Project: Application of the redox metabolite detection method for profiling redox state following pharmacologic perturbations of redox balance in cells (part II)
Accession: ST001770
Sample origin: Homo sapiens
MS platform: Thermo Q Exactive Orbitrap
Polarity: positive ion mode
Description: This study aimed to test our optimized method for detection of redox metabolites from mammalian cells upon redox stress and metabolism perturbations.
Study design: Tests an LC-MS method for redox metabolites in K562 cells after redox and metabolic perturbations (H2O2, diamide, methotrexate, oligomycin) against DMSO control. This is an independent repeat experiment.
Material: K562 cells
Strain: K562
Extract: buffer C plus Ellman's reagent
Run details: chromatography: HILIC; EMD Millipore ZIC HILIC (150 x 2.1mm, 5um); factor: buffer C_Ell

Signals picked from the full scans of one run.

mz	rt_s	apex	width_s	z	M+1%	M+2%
74.096	11	8.3e7	16	-	-	-
74.096	23	7.5e7	11	-	-	-
74.096	38	6.8e7	15	-	-	-
130.159	41	5.5e6	36	-	-	-
124.087	44	4.5e6	11	-	-	-
74.096	49	6.8e7	17	-	-	-
124.087	62	4.7e6	53	-	-	-
74.096	75	5.8e7	13	-	-	-
74.096	83	5.0e7	9	-	-	-
146.165	90	1.1e6	67	-	-	-
339.288	97	2.1e6	9	-	-	-
577.518	97	2.0e6	9	-	-	-
902.391	97	1.7e6	6	-	-	-
838.555	97	1.7e6	9	-	-	-
836.543	97	1.3e6	9	-	-	-
603.533	97	1.3e6	9	-	-	-
578.521	97	1.2e6	9	-	-	-
391.283	99	2.5e7	11	1	25	-
436.341	99	2.1e7	11	1	28	5
464.372	99	5.7e6	11	1	31	-
750.538	99	4.1e6	17	1	39	28
87.398	99	3.4e6	13	-	-	-
81.393	99	3.3e6	23	-	-	-
724.525	99	3.1e6	21	1	48	22
84.619	99	2.9e6	9	-	-	-
766.534	99	2.9e6	15	1	51	-
792.550	99	2.7e6	17	1	57	-
748.522	99	2.4e6	17	1	70	-
768.549	99	2.0e6	19	1	49	-
820.618	99	1.9e6	17	1	49	-
610.182	99	1.9e6	9	-	-	-
764.520	99	1.7e6	15	1	51	-
856.581	99	1.6e6	11	1	37	-
790.534	99	1.6e6	15	1	45	-
794.565	99	1.5e6	13	1	30	-
684.200	99	1.4e6	11	-	-	-
854.566	99	1.4e6	11	1	43	-
880.584	99	1.1e6	11	1	70	-
685.201	99	1.1e6	6	-	-	-
786.598	101	1.6e8	19	1	51	-
732.552	101	1.3e8	19	1	44	-
758.567	101	8.3e7	17	1	47	-
74.096	101	3.4e7	13	-	-	-
808.582	101	2.8e7	17	1	52	-
784.582	101	2.6e7	19	1	47	-
782.566	101	2.4e7	17	1	44	-
806.567	101	2.0e7	15	1	53	-
834.598	101	1.8e7	15	1	51	-
810.597	101	1.3e7	17	1	43	-
832.583	101	1.3e7	15	1	56	-
704.521	101	1.0e7	15	1	39	-
84.507	101	9.8e6	15	-	-	-
730.536	101	9.6e6	15	1	44	-
780.551	101	8.2e6	17	1	49	-
812.613	101	7.5e6	21	1	44	-
745.591	101	6.8e6	21	-	-	-
772.581	101	6.3e6	19	1	43	-
792.587	101	6.0e6	17	1	51	-
768.586	101	6.0e6	15	1	36	-
149.023	101	5.8e6	11	-	-	-
716.556	101	5.1e6	19	-	-	-
747.570	101	4.9e6	21	-	-	-
718.536	101	4.8e6	21	-	-	-
794.602	101	4.7e6	15	1	58	-
81.394	101	4.3e6	19	-	-	-
756.551	101	4.3e6	17	1	54	-
84.619	101	4.2e6	21	-	-	-
766.571	101	3.7e6	17	1	61	-
84.285	101	2.6e6	15	-	-	-
742.572	101	2.5e6	19	1	42	-
87.511	101	2.4e6	19	-	-	-
720.550	101	2.3e6	21	-	-	-
716.520	101	2.2e6	19	1	53	-
84.283	101	2.1e6	17	-	-	-
800.613	101	2.0e6	23	1	44	-
87.509	101	2.0e6	19	-	-	-
790.570	101	1.9e6	15	1	62	-
804.552	101	1.8e6	15	1	44	-
81.506	101	1.8e6	19	-	-	-
818.603	101	1.7e6	17	1	58	-
722.507	101	1.6e6	13	1	50	-
862.628	101	1.6e6	19	-	-	-
860.613	101	1.6e6	11	1	42	-
840.643	101	1.5e6	21	1	51	-
81.504	101	1.4e6	17	-	-	-
778.536	101	1.4e6	13	1	53	-
830.566	101	1.3e6	13	1	52	-
279.158	101	1.2e6	11	-	-	-
798.597	101	1.1e6	21	1	53	-
740.520	101	1.1e6	19	1	47	-
536.164	101	1.0e6	11	-	-	-
760.582	103	3.5e8	21	1	46	12
706.536	103	3.5e7	19	1	43	11
718.572	103	1.2e7	21	-	-	-
84.508	103	1.2e7	15	-	-	-
678.504	103	6.6e6	17	1	41	-
774.596	103	4.8e6	23	1	52	-
770.602	103	3.5e6	21	1	46	-
776.580	103	2.2e6	15	1	60	28
754.535	103	1.4e6	17	-	-	-
691.544	103	1.2e6	19	-	-	-
78.503	103	1.1e6	19	-	-	-
690.504	103	1.0e6	17	-	-	-
664.526	103	1.0e6	21	1	33	-
393.285	105	1.7e7	15	1	24	4
744.588	105	1.4e7	21	-	-	-
376.258	105	5.5e6	15	1	22	-
184.073	105	2.7e6	21	-	-	-
717.559	105	1.6e6	21	-	-	-
748.577	105	1.3e6	30	-	-	-
84.732	105	1.1e6	21	-	-	-
788.611	107	3.8e7	23	1	40	11
703.572	107	2.7e7	28	1	45	11
746.603	107	2.4e7	23	1	50	12
734.564	107	2.3e7	21	1	35	9
449.347	107	1.4e7	15	1	26	4
442.036	107	1.4e7	11	1	16	8
746.567	107	9.9e6	21	-	-	-
814.629	107	9.7e6	28	1	49	22
701.556	107	6.7e6	19	1	38	-
744.551	107	6.0e6	32	1	44	-
421.316	107	5.8e6	13	1	20	-
772.618	107	5.8e6	23	1	52	-
720.586	107	5.7e6	28	1	39	-
719.575	107	5.7e6	21	-	-	-
692.556	107	4.6e6	21	1	34	-
87.399	107	4.4e6	11	-	-	-
690.540	107	3.3e6	19	-	-	-
470.067	107	3.0e6	13	1	25	-
719.539	107	2.3e6	23	-	-	-
675.541	107	1.9e6	17	1	45	-
796.616	107	1.2e6	21	1	49	-
689.556	107	1.1e6	17	-	-	-
474.008	107	1.1e6	11	-	-	-
842.659	107	1.1e6	38	-	-	-
428.020	109	4.3e6	11	-	-	-
304.174	109	1.5e6	13	-	-	-
345.274	109	1.1e6	13	-	-	-
84.509	111	9.2e6	21	-	-	-
524.370	111	7.7e6	15	1	30	7
731.604	111	1.3e6	38	-	-	-
482.323	111	1.2e6	21	-	-	-
74.096	114	3.6e7	15	-	-	-
522.354	114	8.2e6	17	1	26	-
811.664	114	1.9e6	36	1	59	-
438.297	114	1.2e6	15	-	-	-
785.649	114	1.2e6	36	-	-	-
496.339	116	1.3e7	21	1	31	6
288.289	116	2.0e6	23	1	20	-
494.323	116	1.6e6	17	-	-	-
482.359	116	1.4e6	19	-	-	-
113.059	116	1.4e6	17	-	-	-
217.107	118	1.1e6	8	-	-	-
149.059	118	1.0e6	13	-	-	-
380.163	120	3.6e8	11	1	20	4
335.105	120	3.2e8	11	1	16	4
176.070	120	7.6e7	11	1	11	-
161.046	120	1.2e7	11	1	6	4
114.037	120	1.1e7	11	-	-	-
352.131	120	8.6e6	11	1	13	-
162.038	120	8.0e6	11	1	6	-
691.184	120	5.3e6	8	-	-	-
373.061	120	2.6e6	8	1	25	-
91.054	120	2.4e6	9	-	-	-
189.069	120	1.5e6	11	-	-	-
160.036	120	1.4e6	6	-	-	-
160.037	120	1.3e6	9	-	-	-
408.194	122	2.4e7	13	1	20	4
357.087	122	8.0e6	11	1	25	-
307.110	122	3.6e6	11	1	14	-
813.681	122	2.5e6	49	-	-	-
380.143	122	2.2e6	8	-	-	-
532.084	122	1.1e6	11	-	-	-
371.326	122	1.0e6	17	-	-	-
343.294	124	3.8e6	15	1	25	-
432.280	124	1.0e6	9	-	-	-
74.096	126	3.6e7	9	-	-	-
309.126	126	1.9e7	11	1	15	4
388.253	126	1.7e6	9	-	-	-
814.684	126	1.2e6	56	-	-	-
344.227	128	1.9e6	9	-	-	-
135.101	131	1.3e6	11	-	-	-
300.201	133	1.9e6	11	-	-	-
283.174	133	1.2e6	9	-	-	-
573.236	135	9.0e6	9	1	32	-
528.179	135	6.9e6	9	1	28	-
239.148	135	6.1e6	9	-	-	-
353.115	135	2.0e6	6	-	-	-
192.159	135	1.9e6	9	-	-	-
284.206	135	1.4e6	9	-	-	-
256.175	135	1.3e6	9	-	-	-
180.102	135	1.1e6	11	-	-	-
284.196	135	1.0e6	39	1	21	-
74.096	137	3.4e7	11	-	-	-
74.096	139	2.9e7	9	-	-	-
195.122	141	6.0e6	15	1	9	-
74.096	144	2.9e7	13	-	-	-
84.509	144	2.4e6	11	-	-	-
139.123	144	1.3e6	17	-	-	-
84.620	146	1.0e6	15	-	-	-
